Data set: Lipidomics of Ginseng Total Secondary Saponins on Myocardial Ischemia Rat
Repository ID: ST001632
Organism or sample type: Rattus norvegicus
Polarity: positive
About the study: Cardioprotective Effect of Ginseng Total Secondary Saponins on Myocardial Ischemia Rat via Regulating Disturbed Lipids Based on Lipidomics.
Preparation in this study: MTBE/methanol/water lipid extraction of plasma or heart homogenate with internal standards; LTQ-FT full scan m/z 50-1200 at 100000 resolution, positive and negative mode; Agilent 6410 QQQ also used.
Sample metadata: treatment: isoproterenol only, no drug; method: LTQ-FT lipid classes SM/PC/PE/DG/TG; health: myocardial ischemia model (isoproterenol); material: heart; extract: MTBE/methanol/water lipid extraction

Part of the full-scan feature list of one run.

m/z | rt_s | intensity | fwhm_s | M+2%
904.832 | 1037 | 1.4e6 | 13 | 22
925.761 | 1037 | 1.0e5 | 9 | -
873.730 | 1039 | 2.4e4 | 5 | -
872.769 | 1042 | 1.6e4 | 29 | -
927.772 | 1042 | 1.4e4 | 5 | -
851.789 | 1042 | 1.3e4 | 21 | -
876.802 | 1045 | 3.6e4 | 29 | -
679.511 | 1046 | 1.0e5 | 23 | -
702.496 | 1046 | 3.0e4 | 21 | -
717.467 | 1046 | 1.9e4 | 22 | -
862.821 | 1048 | 3.1e4 | 9 | -
836.806 | 1048 | 2.2e4 | 8 | -
888.836 | 1049 | 1.3e4 | 7 | -
701.493 | 1051 | 7.6e4 | 38 | -
892.832 | 1051 | 6.7e4 | 12 | 25
902.817 | 1051 | 2.1e4 | 41 | -
944.863 | 1051 | 1.4e4 | 12 | -
898.786 | 1051 | 1.3e4 | 24 | -
918.848 | 1052 | 5.3e4 | 11 | 21
900.801 | 1055 | 2.0e4 | 59 | -
866.817 | 1056 | 2.7e4 | 13 | -
848.769 | 1056 | 2.1e4 | 25 | -
874.785 | 1056 | 2.7e4 | 44 | -
901.805 | 1058 | 1.3e4 | 20 | -
984.895 | 1073 | 2.9e4 | 12 | -
932.863 | 1074 | 1.1e5 | 10 | 18
958.879 | 1074 | 5.4e4 | 11 | -
809.621 | 1074 | 2.8e4 | 7 | -
885.787 | 1074 | 2.3e4 | 9 | -
906.848 | 1075 | 3.9e5 | 10 | 18
985.898 | 1075 | 2.0e4 | 11 | -
905.679 | 1075 | 1.1e4 | 10 | -
880.832 | 1076 | 2.1e5 | 9 | 17
927.777 | 1076 | 6.4e4 | 8 | 19
911.803 | 1076 | 3.8e4 | 7 | -
901.761 | 1076 | 3.5e4 | 8 | -
815.581 | 1076 | 3.2e4 | 8 | -
702.496 | 1076 | 2.8e4 | 25 | -
953.793 | 1076 | 1.7e4 | 9 | -
886.791 | 1077 | 1.5e4 | 7 | -
453.424 | 1077 | 1.0e4 | 7 | -
898.786 | 1087 | 1.0e4 | 38 | -
864.837 | 1095 | 1.0e4 | 9 | -
874.785 | 1097 | 2.4e4 | 25 | -
920.863 | 1097 | 1.8e4 | 9 | -
946.880 | 1097 | 1.3e4 | 14 | -
872.770 | 1097 | 1.2e4 | 18 | -
590.237 | 1120 | 1.2e4 | 15 | -
908.864 | 1122 | 3.9e4 | 8 | 23
960.895 | 1122 | 3.6e4 | 11 | 31
934.879 | 1122 | 3.4e4 | 9 | -
986.910 | 1122 | 2.8e4 | 12 | 27
850.786 | 1123 | 1.4e4 | 11 | -
696.537 | 1123 | 1.1e4 | 20 | -
962.911 | 1169 | 1.3e4 | 13 | -
988.926 | 1170 | 1.4e4 | 12 | 24
902.817 | 1208 | 1.0e4 | 31 | -
425.214 | 1242 | 1.0e4 | 12 | -
696.537 | 1288 | 1.0e4 | 7 | -
429.240 | 1378 | 1.1e4 | 25 | -
429.240 | 1416 | 1.0e4 | 32 | -
